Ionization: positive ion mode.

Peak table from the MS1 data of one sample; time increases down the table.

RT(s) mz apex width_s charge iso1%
271 143.952 8.1e0 7 - -
272 715.134 5.8e1 2 - -
272 654.136 3.4e1 3 - -
272 682.129 3.2e1 3 - -
272 507.111 1.0e1 2 - -
272 280.164 9.6e0 2 - -
272 139.022 8.1e0 4 - -
272 686.141 2.3e1 4 - -
272 156.965 1.0e1 4 - -
273 128.950 4.7e1 12 - -
273 579.179 2.2e1 5 - -
273 143.960 8.1e0 3 - -
273 434.119 6.2e1 3 - -
273 594.161 1.1e1 5 - -
274 158.007 1.6e1 5 - -
274 130.966 4.9e1 24 - -
274 757.205 3.2e1 4 - -
275 612.174 7.4e0 10 - -
275 788.194 1.9e1 4 - -
275 114.977 7.7e0 6 - -
276 100.508 1.1e1 9 - -
277 141.958 6.1e1 30 - -
277 186.957 3.3e1 10 - -
277 114.970 1.2e1 10 - -
277 347.162 3.4e1 4 - -
278 158.002 1.6e1 4 - -
278 163.135 1.5e1 3 - -
278 611.169 2.3e1 8 - -
279 358.140 6.2e1 3 - -
279 594.154 2.7e1 4 - -
279 544.123 2.2e1 5 - -
279 610.200 8.4e0 7 - -
280 539.238 2.4e1 3 - -
280 324.135 2.4e1 3 - -
280 522.193 8.1e0 3 - -
281 609.175 2.6e1 5 - -
281 789.198 2.1e1 4 - -
281 115.966 1.8e1 4 - -
281 169.974 9.8e0 7 - -
282 112.956 1.7e1 5 - -
282 111.985 1.4e1 5 - -
282 171.989 1.2e1 8 - -
282 169.978 9.8e0 6 - -
282 351.996 9.1e0 3 - -
282 280.055 8.4e0 5 - -
283 577.151 3.2e1 4 - -
283 465.117 2.2e1 5 - -
283 100.509 1.2e1 6 - -
284 102.011 8.7e0 9 - -
285 831.226 2.6e1 3 - -
285 481.094 1.8e1 3 - -
285 154.997 1.4e1 5 - -
285 139.962 7.1e0 5 - -
286 480.112 5.1e1 4 - -
287 112.013 2.2e1 18 - -
287 102.091 2.1e1 11 - -
287 577.157 3.5e1 8 - -
288 112.957 8.1e0 4 - -
288 158.004 1.9e1 8 - -
289 141.958 5.3e1 27 - -
289 186.954 3.5e1 8 - -
289 111.980 1.7e1 4 - -
289 169.981 1.2e1 3 - -
290 375.004 3.5e1 3 - -
291 678.084 4.2e1 2 - -
291 679.096 2.9e1 3 - -
291 428.569 1.6e1 3 - -
291 429.066 1.4e1 3 - -
292 800.184 3.0e1 5 - -
292 1572.421 2.3e1 2 - -
292 1594.340 2.2e1 4 1 123
292 814.166 1.5e1 4 - -
292 812.673 2.2e1 3 - -
293 793.182 3.6e1 4 - -
293 785.189 2.6e1 5 - -
293 797.666 2.1e1 2 1 67
293 824.619 1.7e1 4 - -
293 115.962 1.6e1 7 - -
293 415.061 1.2e1 3 - -
293 479.102 1.2e1 3 - -
293 772.627 4.0e1 5 - -
293 770.184 3.0e1 5 - -
293 414.065 1.6e1 3 - -
295 509.133 3.9e1 3 - -
295 596.176 1.4e1 7 - -
295 117.958 8.1e0 4 - -
295 159.958 7.7e0 6 - -
295 143.956 9.1e0 6 - -
296 112.015 1.8e1 6 - -
297 207.065 5.6e1 4 - -
297 102.087 1.6e1 7 - -
298 182.192 5.6e1 3 - -
298 186.954 3.2e1 4 - -
298 355.108 2.7e1 5 - -
298 139.024 8.7e0 6 - -
299 128.948 4.8e1 4 - -
299 594.261 1.9e1 4 - -
300 595.166 4.8e1 13 - -
300 102.092 1.7e1 9 - -
300 671.189 4.4e1 7 - -
300 110.016 1.6e1 7 - -
300 169.975 1.2e1 4 - -
301 510.230 2.7e1 3 - -
301 111.983 2.1e1 7 - -
301 594.270 2.7e1 9 - -
301 158.002 1.8e1 10 - -
302 189.086 2.0e1 4 - -
302 115.968 1.6e1 13 - -
302 701.160 2.6e1 3 - -
302 638.171 2.4e1 3 - -
302 738.120 1.9e1 5 - -
303 569.317 2.7e1 4 - -
303 112.013 2.0e1 4 - -
303 112.959 1.0e1 5 - -
304 130.965 4.4e1 9 - -
304 184.981 1.2e1 4 - -
304 689.204 8.1e0 4 - -
306 110.018 1.5e1 7 - -
306 143.961 8.1e0 6 - -
306 447.179 1.8e1 3 - -
307 112.015 2.3e1 8 - -
307 114.969 1.7e1 3 - -
307 177.050 1.6e1 2 - -
307 158.000 1.6e1 5 - -
307 100.508 1.1e1 6 - -
308 569.184 5.8e1 2 - -
308 201.001 8.1e0 6 - -
308 596.173 3.3e1 5 - -
308 551.181 1.4e1 3 - -
309 111.979 1.3e1 4 - -
309 128.950 4.5e1 6 - -
309 115.964 1.7e1 6 - -
311 799.164 2.5e1 4 - -
312 186.957 4.3e1 15 - -
313 113.964 6.1e1 67 - -
313 112.017 2.5e1 6 - -
313 141.958 5.6e1 12 - -
313 655.174 2.3e1 5 - -
313 110.019 1.5e1 6 - -
313 156.965 1.1e1 4 - -
313 117.938 8.9e0 4 - -
313 171.994 7.3e0 6 - -
314 169.978 1.5e1 16 - -
314 463.115 7.1e0 4 - -
315 145.929 1.4e1 5 - -
315 201.005 7.6e0 3 - -
315 761.270 7.1e0 3 - -
316 891.180 3.5e1 3 - -
316 862.148 1.2e1 4 - -
318 592.050 6.1e1 5 - -
318 1531.306 5.3e1 3 - -
318 1040.179 4.4e1 3 - -
318 1530.284 3.8e1 2 - -
318 546.046 2.2e1 4 - -
318 631.086 1.8e1 3 - -
318 830.172 1.6e1 5 - -
318 525.121 4.6e1 4 - -
318 1041.170 3.5e1 4 - -
318 590.084 3.1e1 3 - -
318 605.097 1.5e1 3 - -
318 145.933 1.4e1 4 - -
319 757.193 3.2e1 5 - -
319 1010.178 2.2e1 3 - -
320 507.113 3.9e1 3 - -
320 143.955 9.2e0 4 - -
320 562.044 1.7e1 3 - -
321 133.101 3.6e1 2 - -
321 102.025 1.2e1 4 - -
324 186.953 3.5e1 3 - -
324 102.091 1.8e1 10 - -
324 184.989 1.0e1 4 - -
324 110.019 1.8e1 6 - -
324 115.966 1.7e1 11 - -
325 130.966 6.2e1 63 - -
325 130.009 1.0e1 6 - -
326 112.016 2.2e1 12 - -
327 171.999 1.3e1 4 - -
328 719.216 3.5e1 3 - -
328 112.958 1.5e1 4 - -
328 158.002 2.3e1 7 - -
328 149.955 1.0e1 3 - -
329 169.971 1.4e1 5 - -
329 113.021 8.1e0 4 - -
329 145.929 1.2e1 4 - -
329 171.991 1.1e1 4 - -
330 154.993 2.1e1 5 - -
330 833.243 3.5e1 4 - -
331 788.129 8.1e0 5 - -
331 745.202 5.0e1 3 - -
332 754.249 4.3e1 3 - -
332 491.123 2.6e1 4 - -
332 671.191 2.5e1 3 - -
332 495.135 1.9e1 4 - -
332 111.982 1.9e1 13 - -
332 714.192 2.6e1 3 - -
333 114.974 1.2e1 16 - -
333 126.966 1.1e1 6 - -
333 715.187 4.9e1 3 - -
333 159.959 1.0e1 5 - -
334 110.018 2.1e1 21 - -
